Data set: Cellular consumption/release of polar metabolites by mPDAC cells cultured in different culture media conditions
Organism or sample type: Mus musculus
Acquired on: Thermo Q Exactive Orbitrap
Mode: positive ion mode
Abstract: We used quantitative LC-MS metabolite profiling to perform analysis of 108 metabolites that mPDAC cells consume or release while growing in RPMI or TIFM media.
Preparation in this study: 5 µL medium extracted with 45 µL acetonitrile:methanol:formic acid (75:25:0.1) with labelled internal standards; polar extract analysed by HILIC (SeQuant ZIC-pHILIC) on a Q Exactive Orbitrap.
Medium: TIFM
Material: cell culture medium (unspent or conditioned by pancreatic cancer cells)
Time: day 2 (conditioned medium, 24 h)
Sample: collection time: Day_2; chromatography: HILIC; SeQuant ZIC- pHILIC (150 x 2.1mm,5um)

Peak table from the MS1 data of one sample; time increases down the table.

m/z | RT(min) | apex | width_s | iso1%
358.165 | 9.84 | 8.3e5 | 13 | -
586.854 | 9.84 | 5.1e5 | 13 | -
98.827 | 9.84 | 4.7e5 | 17 | -
119.329 | 9.84 | 3.5e5 | 15 | -
96.145 | 9.84 | 3.3e5 | 14 | -
131.047 | 9.86 | 7.2e5 | 14 | -
753.776 | 9.86 | 4.9e5 | 17 | -
250.887 | 9.86 | 4.4e5 | 14 | -
136.105 | 9.86 | 4.0e5 | 11 | -
437.018 | 9.86 | 4.0e5 | 11 | -
335.023 | 9.88 | 8.0e5 | 5 | -
105.085 | 9.88 | 6.9e5 | 12 | -
224.271 | 9.88 | 5.0e5 | 7 | -
152.110 | 9.92 | 6.9e5 | 12 | -
132.101 | 9.92 | 6.2e5 | 9 | -
152.075 | 9.92 | 6.2e5 | 11 | -
131.022 | 9.92 | 6.1e5 | 17 | -
130.063 | 9.92 | 5.5e5 | 11 | -
106.087 | 9.92 | 4.2e5 | 34 | -
130.059 | 9.92 | 4.1e5 | 9 | -
256.784 | 9.92 | 2.8e5 | 14 | -
315.199 | 9.94 | 8.1e5 | 13 | -
376.052 | 9.94 | 6.4e5 | 14 | -
204.124 | 9.94 | 3.9e5 | 9 | -
152.079 | 9.94 | 3.9e5 | 9 | -
393.079 | 9.94 | 3.3e5 | 8 | -
77.766 | 9.94 | 2.2e5 | 7 | -
119.090 | 9.96 | 4.0e5 | 8 | -
253.033 | 9.96 | 3.6e5 | 7 | -
92.483 | 9.96 | 2.6e5 | 6 | -
379.056 | 9.98 | 3.1e5 | 12 | -
526.053 | 10.00 | 3.0e5 | 8 | -
188.463 | 10.00 | 2.8e5 | 6 | -
193.134 | 10.00 | 1.7e5 | 18 | -
159.506 | 10.02 | 4.8e5 | 7 | -
776.080 | 10.02 | 3.7e5 | 7 | -
87.056 | 10.02 | 3.3e5 | 6 | -
110.072 | 10.02 | 2.2e5 | 20 | -
179.084 | 10.04 | 2.9e5 | 9 | -
76.076 | 10.06 | 1.9e5 | 14 | -
464.317 | 10.06 | 1.7e5 | 7 | -
155.043 | 10.08 | 8.6e5 | 17 | -
460.195 | 10.08 | 8.4e5 | 11 | -
172.097 | 10.08 | 4.4e5 | 13 | -
132.060 | 10.08 | 4.4e5 | 7 | -
459.187 | 10.08 | 3.9e5 | 11 | -
172.061 | 10.08 | 3.0e5 | 5 | -
169.134 | 10.08 | 2.6e5 | 20 | -
132.044 | 10.08 | 2.4e5 | 11 | -
115.070 | 10.08 | 2.4e5 | 17 | -
131.082 | 10.08 | 2.2e5 | 15 | -
164.121 | 10.08 | 2.0e5 | 13 | -
313.177 | 10.08 | 1.7e5 | 14 | -
130.087 | 10.08 | 1.5e5 | 11 | -
158.082 | 10.08 | 1.3e5 | 13 | -
148.004 | 10.10 | 8.7e5 | 31 | -
141.114 | 10.10 | 5.2e5 | 61 | -
219.077 | 10.10 | 3.4e5 | 8 | -
240.143 | 10.10 | 3.1e5 | 18 | -
196.092 | 10.10 | 2.4e5 | 11 | -
350.421 | 10.10 | 1.4e5 | 9 | -
149.338 | 10.10 | 1.2e5 | 10 | -
207.125 | 10.12 | 4.8e5 | 58 | -
186.107 | 10.12 | 3.1e5 | 12 | -
401.038 | 10.12 | 3.0e5 | 9 | -
190.127 | 10.12 | 1.7e5 | 12 | -
295.001 | 10.12 | 1.6e5 | 8 | -
172.990 | 10.12 | 1.5e5 | 8 | -
284.107 | 10.12 | 1.5e5 | 8 | -
209.171 | 10.12 | 1.1e5 | 8 | -
228.118 | 10.14 | 2.1e5 | 14 | -
168.097 | 10.14 | 1.7e5 | 13 | -
342.203 | 10.14 | 1.2e5 | 8 | -
174.149 | 10.14 | 8.4e4 | 11 | -
88.778 | 10.14 | 6.7e4 | 6 | -
165.114 | 10.16 | 2.2e5 | 21 | -
123.041 | 10.16 | 2.0e5 | 19 | -
286.153 | 10.16 | 2.0e5 | 11 | -
100.112 | 10.16 | 1.8e5 | 8 | -
164.092 | 10.16 | 1.6e5 | 13 | -
128.071 | 10.18 | 6.2e5 | 13 | -
169.986 | 10.18 | 5.4e5 | 14 | -
339.346 | 10.18 | 3.4e5 | 17 | -
90.074 | 10.18 | 2.6e5 | 11 | -
199.181 | 10.18 | 1.8e5 | 10 | -
238.181 | 10.18 | 1.5e5 | 14 | -
91.059 | 10.18 | 1.4e5 | 7 | -
84.064 | 10.18 | 8.6e4 | 8 | -
104.076 | 10.20 | 3.8e5 | 11 | -
107.081 | 10.20 | 1.7e5 | 11 | -
211.013 | 10.20 | 1.6e5 | 8 | -
310.311 | 10.20 | 1.0e5 | 7 | -
104.099 | 10.20 | 8.9e4 | 5 | -
104.075 | 10.22 | 6.9e5 | 11 | -
166.098 | 10.22 | 4.1e5 | 50 | -
105.068 | 10.22 | 3.2e5 | 13 | -
145.098 | 10.22 | 2.5e5 | 10 | -
209.135 | 10.22 | 2.2e5 | 11 | -
267.098 | 10.22 | 1.7e5 | 11 | -
185.093 | 10.22 | 1.6e5 | 11 | -
